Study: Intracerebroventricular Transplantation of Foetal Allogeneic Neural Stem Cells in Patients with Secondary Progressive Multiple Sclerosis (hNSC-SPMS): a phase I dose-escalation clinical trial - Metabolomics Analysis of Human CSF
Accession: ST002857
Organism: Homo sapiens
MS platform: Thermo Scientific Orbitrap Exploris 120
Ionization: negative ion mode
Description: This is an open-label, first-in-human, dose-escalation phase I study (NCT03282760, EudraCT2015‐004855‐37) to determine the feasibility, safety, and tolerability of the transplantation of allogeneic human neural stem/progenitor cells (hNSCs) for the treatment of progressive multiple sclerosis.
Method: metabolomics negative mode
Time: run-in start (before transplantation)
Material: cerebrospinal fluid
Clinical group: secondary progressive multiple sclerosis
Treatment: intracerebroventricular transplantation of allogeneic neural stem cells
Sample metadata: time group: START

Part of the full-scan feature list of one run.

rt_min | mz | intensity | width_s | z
0.63 | 782.3405 | 1.1e5 | 3 | -
0.63 | 874.6730 | 1.0e5 | 2 | -
0.63 | 768.0007 | 9.9e4 | 3 | -
0.63 | 785.6690 | 9.7e4 | 2 | -
0.63 | 658.6657 | 9.5e4 | 3 | -
0.63 | 236.0677 | 9.4e4 | 3 | -
0.63 | 692.0040 | 8.7e4 | 1 | -
0.63 | 781.6747 | 8.3e4 | 2 | -
0.63 | 425.0710 | 8.2e4 | 3 | -
0.63 | 229.0119 | 8.1e4 | 3 | -
0.63 | 892.0079 | 8.0e4 | 2 | -
0.63 | 279.5666 | 7.9e4 | 3 | -
0.63 | 264.9055 | 7.7e4 | 4 | -
0.63 | 605.6632 | 7.5e4 | 2 | -
0.64 | 147.0299 | 6.8e5 | 4 | 1
0.64 | 193.9790 | 2.6e5 | 2 | -
0.64 | 837.3405 | 2.5e5 | 1 | -
0.64 | 241.0119 | 2.4e5 | 4 | -
0.64 | 230.0670 | 2.3e5 | 3 | -
0.64 | 365.2463 | 2.3e5 | 4 | -
0.64 | 696.6638 | 1.9e5 | 1 | -
0.64 | 117.0194 | 1.5e5 | 6 | -
0.64 | 766.0039 | 1.5e5 | 1 | -
0.64 | 132.0303 | 1.5e5 | 2 | -
0.64 | 245.1142 | 1.4e5 | 3 | -
0.64 | 99.0088 | 1.2e5 | 3 | -
0.64 | 396.1148 | 1.2e5 | 3 | -
0.64 | 393.2778 | 1.1e5 | 3 | -
0.64 | 464.9862 | 1.1e5 | 2 | -
0.64 | 303.9797 | 1.0e5 | 2 | -
0.64 | 730.6686 | 9.4e4 | 2 | -
0.64 | 553.3250 | 9.2e4 | 2 | -
0.64 | 800.0072 | 8.8e4 | 2 | -
0.64 | 296.0381 | 8.2e4 | 2 | -
0.64 | 676.9991 | 8.0e4 | 2 | -
0.64 | 835.5096 | 7.6e4 | 2 | -
0.64 | 639.6665 | 7.2e4 | 2 | -
0.64 | 632.2043 | 6.8e4 | 3 | -
0.64 | 168.8320 | 1.2e6 | 3 | -
0.64 | 497.0928 | 8.9e5 | 4 | -
0.64 | 105.0194 | 8.8e5 | 3 | -
0.64 | 571.1117 | 6.5e5 | 4 | 1
0.64 | 499.0895 | 4.8e5 | 5 | -
0.64 | 70.9461 | 4.5e5 | 3 | -
0.64 | 195.9760 | 3.9e5 | 3 | -
0.64 | 694.6667 | 2.4e5 | 2 | -
0.64 | 574.1091 | 2.1e5 | 2 | -
0.64 | 783.0062 | 2.0e5 | 2 | -
0.64 | 89.9697 | 2.0e5 | 2 | -
0.64 | 839.3370 | 1.9e5 | 1 | -
0.64 | 197.9732 | 1.8e5 | 2 | -
0.64 | 259.0130 | 1.8e5 | 3 | -
0.64 | 840.0029 | 1.7e5 | 2 | -
0.64 | 783.6709 | 1.6e5 | 1 | -
0.64 | 838.6721 | 1.4e5 | 3 | -
0.64 | 367.2433 | 1.4e5 | 2 | -
0.64 | 873.3414 | 1.3e5 | 2 | -
0.64 | 329.4827 | 1.3e5 | 3 | -
0.64 | 497.6588 | 1.2e5 | 2 | -
0.64 | 515.9925 | 1.1e5 | 2 | -
0.64 | 517.3237 | 1.0e5 | 2 | -
0.64 | 501.0868 | 1.0e5 | 1 | -
0.64 | 801.3393 | 9.3e4 | 3 | -
0.64 | 840.6694 | 9.0e4 | 2 | -
0.64 | 641.6635 | 8.1e4 | 2 | -
0.64 | 355.9842 | 7.9e4 | 3 | -
0.64 | 445.3215 | 7.0e4 | 2 | -
0.65 | 148.8639 | 1.2e6 | 1 | -
0.65 | 115.0037 | 5.9e5 | 2 | -
0.65 | 142.9729 | 5.5e5 | 3 | -
0.65 | 140.9759 | 5.2e5 | 3 | -
0.65 | 72.9432 | 3.6e5 | 2 | -
0.65 | 87.9726 | 3.0e5 | 2 | -
0.65 | 170.8295 | 2.5e5 | 3 | -
0.65 | 170.8332 | 1.9e5 | 2 | -
0.65 | 169.8315 | 1.7e5 | 4 | -
0.65 | 248.9658 | 1.4e5 | 4 | -
0.65 | 170.9112 | 1.3e5 | 1 | -
0.65 | 125.9464 | 1.3e5 | 3 | -
0.65 | 123.9493 | 1.3e5 | 3 | -
0.65 | 719.1491 | 1.2e5 | 3 | -
0.65 | 261.0286 | 8.6e4 | 3 | -
0.65 | 337.0778 | 6.1e4 | 3 | -
0.65 | 154.9337 | 6.5e5 | 1 | -
0.65 | 160.8421 | 1.1e5 | 3 | -
0.65 | 172.8302 | 1.1e5 | 1 | -
0.65 | 182.9472 | 7.3e5 | 1 | -
0.65 | 146.0459 | 2.8e5 | 1 | -
0.66 | 332.7508 | 1.1e6 | 1 | -
0.66 | 624.5408 | 1.1e6 | 1 | -
0.66 | 390.7093 | 9.5e5 | 1 | -
0.66 | 784.5113 | 4.9e5 | 1 | -
0.66 | 108.9020 | 3.5e5 | 1 | -
0.66 | 286.7721 | 8.2e5 | 1 | -
0.66 | 80.9169 | 5.5e5 | 82 | -
0.67 | 124.9914 | 6.2e5 | 2 | -
0.67 | 205.0176 | 6.3e5 | 1 | -
0.68 | 431.0524 | 1.2e6 | 1 | -
0.68 | 267.0462 | 1.2e6 | 1 | -
0.68 | 349.0493 | 1.1e6 | 1 | -
